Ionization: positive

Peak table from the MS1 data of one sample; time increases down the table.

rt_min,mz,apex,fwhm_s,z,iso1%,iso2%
10.98,351.127,5.4e1,5,1,21,43
10.98,141.965,4.6e1,3,-,-,-
10.98,139.989,3.5e1,13,-,-,-
10.98,595.243,2.9e1,4,-,-,-
10.98,184.981,2.7e1,4,-,-,-
10.98,577.232,7.7e1,4,-,-,-
10.98,348.118,3.8e1,3,-,-,-
10.98,333.118,3.5e1,3,-,-,-
10.98,233.146,3.0e1,5,-,-,-
10.98,279.058,1.5e1,4,-,-,-
11.00,578.243,2.2e1,4,-,-,-
11.00,115.968,1.7e1,3,-,-,-
11.01,128.954,2.5e1,20,-,-,-
11.01,143.961,2.1e1,8,-,-,-
11.03,141.960,3.5e1,5,-,-,-
11.03,186.959,2.9e1,5,-,-,-
11.03,430.863,2.1e1,4,-,-,-
11.04,158.002,2.4e1,9,-,-,-
11.05,158.960,5.8e1,10,-,-,-
11.05,432.866,2.3e1,3,-,-,-
11.08,110.019,2.4e1,5,-,-,-
11.09,696.357,3.4e1,3,-,-,-
11.09,697.345,1.5e1,4,-,-,-
11.09,263.228,2.2e1,4,-,-,-
11.10,259.196,5.3e1,7,-,-,-
11.10,467.089,3.5e1,4,-,-,-
11.10,1064.326,3.1e1,4,-,-,-
11.10,461.177,2.4e1,4,-,-,-
11.10,543.177,2.0e1,4,-,-,-
11.10,620.225,1.5e1,3,-,-,-
11.11,558.126,8.5e1,7,-,-,-
11.11,559.134,7.8e1,7,1,44,79
11.11,1031.398,5.7e1,3,-,-,-
11.11,533.168,3.3e1,6,-,-,-
11.11,1033.381,2.1e1,3,-,-,-
11.11,113.020,1.4e1,6,-,-,-
11.12,115.971,2.1e1,5,-,-,-
11.12,559.626,1.8e1,5,-,-,-
11.13,1065.323,4.2e1,4,-,-,-
11.13,300.959,3.0e1,5,-,-,-
